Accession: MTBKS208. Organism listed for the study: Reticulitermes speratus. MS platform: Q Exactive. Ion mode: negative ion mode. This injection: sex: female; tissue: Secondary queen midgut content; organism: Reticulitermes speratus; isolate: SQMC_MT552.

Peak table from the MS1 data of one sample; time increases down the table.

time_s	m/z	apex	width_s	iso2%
3403	539.747	1.7e4	39	-
3403	334.956	1.7e4	48	-
3403	382.000	1.5e4	35	-
3403	473.950	1.5e4	18	-
3403	377.844	1.5e4	22	-
3405	349.903	2.2e4	56	-
3405	535.772	2.1e4	61	-
3405	509.796	2.0e4	30	-
3405	339.916	1.6e4	53	-
3408	245.103	2.1e4	31	-
3408	356.913	1.5e4	20	-
3408	502.082	1.5e4	17	-
3408	379.877	1.5e4	15	-
3410	500.176	2.4e4	17	-
3410	533.291	1.7e4	37	-
3410	404.922	1.7e4	29	-
3410	488.807	1.5e4	22	-
3412	324.965	2.2e4	111	-
3412	466.793	2.1e4	47	-
3412	326.187	2.1e4	102	-
3412	371.901	2.1e4	50	-
3412	271.007	1.5e4	52	-
3414	309.895	3.3e4	161	-
3414	464.028	2.2e4	37	-
3417	506.076	2.3e4	158	-
3417	495.790	2.2e4	89	-
3417	567.794	2.2e4	35	-
3417	330.958	1.8e4	9	-
3417	602.995	1.6e4	15	-
3419	316.909	1.5e4	54	-
3421	386.050	1.5e4	15	-
3423	424.929	2.4e4	68	-
3423	354.857	1.6e4	32	-
3423	513.838	1.6e4	37	-
3425	490.754	2.0e4	44	-
3425	237.930	2.0e4	174	-
3425	481.837	1.9e4	17	-
3425	397.908	1.6e4	50	-
3427	256.939	2.5e4	193	-
3427	430.895	2.1e4	20	-
3427	498.031	1.9e4	13	-
3427	380.957	1.9e4	113	-
3427	431.995	1.7e4	13	-
3429	468.015	2.4e4	69	-
3429	433.077	2.1e4	42	-
3429	326.002	2.0e4	15	-
3429	466.864	1.9e4	18	-
3429	245.103	1.8e4	25	-
3429	339.916	1.5e4	17	-
3432	610.266	2.3e4	26	-
3432	326.904	2.0e4	100	-
3432	376.963	1.9e4	195	-
3432	351.867	1.9e4	42	-
3432	471.783	1.8e4	63	-
3432	699.641	1.8e4	22	-
3432	543.712	1.5e4	20	-
3434	644.714	2.4e4	22	-
3434	290.854	2.4e4	31	-
3434	514.835	2.2e4	39	-
3434	554.742	2.0e4	33	-
3434	307.006	1.7e4	96	-
3434	672.815	1.4e4	11	-
3436	245.856	1.5e4	13	-
3436	671.812	1.4e4	22	-
3438	296.002	2.9e4	84	-
3438	278.987	1.6e4	13	-
3440	260.916	2.1e4	13	-
3440	333.939	1.8e4	31	-
3440	434.818	1.7e4	22	-
3440	231.087	1.6e4	20	-
3443	500.176	2.2e4	26	-
3443	242.887	1.5e4	14	-
3445	475.946	2.3e4	43	-
3445	391.985	1.4e4	25	-
3447	545.992	2.1e4	38	-
3449	507.797	2.4e4	105	-
3449	233.946	2.3e4	16	-
3449	410.864	1.4e4	21	-
3452	420.985	2.9e4	60	-
3452	242.937	2.0e4	103	-
3452	517.774	1.9e4	38	-
3452	535.772	1.8e4	30	-
3454	231.917	2.3e4	25	-
3454	304.869	2.1e4	52	-
3454	358.851	1.9e4	95	-
3454	381.857	1.5e4	16	-
3456	511.840	2.5e4	31	-
3456	382.882	2.4e4	102	-
3456	404.846	2.3e4	16	-
3456	642.284	2.1e4	51	-
3456	353.927	2.0e4	29	-
3456	460.035	1.9e4	32	-
3456	411.916	1.8e4	28	-
3459	535.226	3.0e4	73	-
3459	308.857	2.8e4	56	-
3459	498.031	2.0e4	28	-
3459	391.914	1.7e4	56	-
3459	523.773	1.7e4	12	-
3459	261.851	1.7e4	31	-
3463	514.836	2.7e4	14	-
3463	554.743	2.0e4	16	-
3463	316.909	1.4e4	34	-
3465	497.885	2.4e4	79	-
3465	553.888	2.4e4	23	-
3465	323.900	2.0e4	107	-
3465	525.843	1.8e4	28	-
3465	567.891	1.8e4	21	-
3465	350.868	1.6e4	50	-
3468	328.957	2.7e4	123	-
3468	339.916	2.2e4	74	-
3468	274.859	2.0e4	28	-
3468	404.922	1.9e4	19	-
3470	567.794	2.9e4	42	-
3470	332.883	1.7e4	55	-
3472	369.843	3.1e4	65	-
3472	504.779	2.9e4	154	-
3472	314.970	2.6e4	21	-
3472	466.864	2.3e4	81	-
3472	468.015	2.3e4	78	-
3472	324.964	2.2e4	42	-
3472	377.862	2.1e4	21	-
3472	372.008	1.8e4	37	-
3472	458.073	1.7e4	12	-
3472	262.858	1.7e4	54	-
3475	401.044	3.0e4	26	-
3475	482.838	3.0e4	26	-
3475	229.874	1.6e4	50	-
3475	339.838	1.5e4	21	-
3477	343.009	2.5e4	72	-
3477	334.956	2.3e4	23	-
3477	480.989	2.3e4	37	-
3477	471.836	1.7e4	45	-
3477	295.043	1.4e4	71	-
3479	289.973	3.0e4	23	-
3479	495.051	2.3e4	71	-
3479	391.984	2.0e4	19	-
3479	383.857	1.9e4	16	-
3479	362.973	1.8e4	64	-
3479	275.906	1.4e4	16	-
3479	331.884	1.4e4	28	-
3482	344.979	2.2e4	23	-
3482	264.934	2.2e4	84	-
3482	551.820	1.8e4	87	-
3482	391.914	1.7e4	19	-
3482	455.862	1.6e4	16	-
3482	377.844	1.4e4	24	-
3482	336.878	1.4e4	16	-
3484	517.774	2.4e4	23	-
3484	411.953	2.4e4	35	-
3484	326.188	2.0e4	94	-
3486	642.284	3.3e4	21	-
3486	298.940	3.0e4	64	-
3486	382.059	2.8e4	117	-
3486	443.971	2.5e4	127	-
3486	399.854	2.3e4	147	-
3486	311.973	2.1e4	60	-
3486	344.945	2.1e4	14	-
3486	391.817	1.9e4	32	-
3486	476.083	1.8e4	19	-
3486	360.850	1.5e4	17	-
3486	379.936	1.4e4	26	-
3486	434.036	1.4e4	17	-
3489	512.792	2.7e4	203	-
3489	243.953	2.3e4	94	-
3489	514.836	2.2e4	26	-
3489	488.807	2.0e4	23	-
3489	486.787	2.0e4	84	-
3489	502.083	1.9e4	19	-
3489	391.871	1.8e4	26	-
3489	376.964	1.6e4	19	-
3489	413.791	1.6e4	14	-
3489	271.007	1.5e4	21	-
3489	321.965	1.4e4	37	-
3491	438.928	3.4e4	37	-
3491	521.773	2.6e4	84	-
3494	376.022	3.0e4	91	-
3494	543.799	2.8e4	63	-
3494	428.888	1.8e4	35	-
3494	381.857	1.5e4	16	-
3494	326.904	1.4e4	39	-
3496	424.929	2.6e4	35	-
3496	433.078	2.3e4	26	-
3496	356.914	2.3e4	18	-
3496	434.819	2.0e4	21	-
3496	226.962	1.6e4	115	-
3498	588.854	3.5e4	114	-
3498	357.978	3.0e4	140	-
3498	466.793	2.3e4	23	-
3498	248.922	2.3e4	114	-
3498	395.942	1.8e4	23	-
3498	446.988	1.7e4	17	-
3498	242.887	1.6e4	49	-
3498	483.794	1.6e4	26	-
3498	350.868	1.5e4	21	-
3501	504.802	2.9e4	137	-
3501	490.754	2.6e4	58	-
3501	614.715	2.0e4	21	-
3503	671.810	2.5e4	25	-
3505	453.964	3.4e4	57	-
3505	259.927	3.4e4	145	-
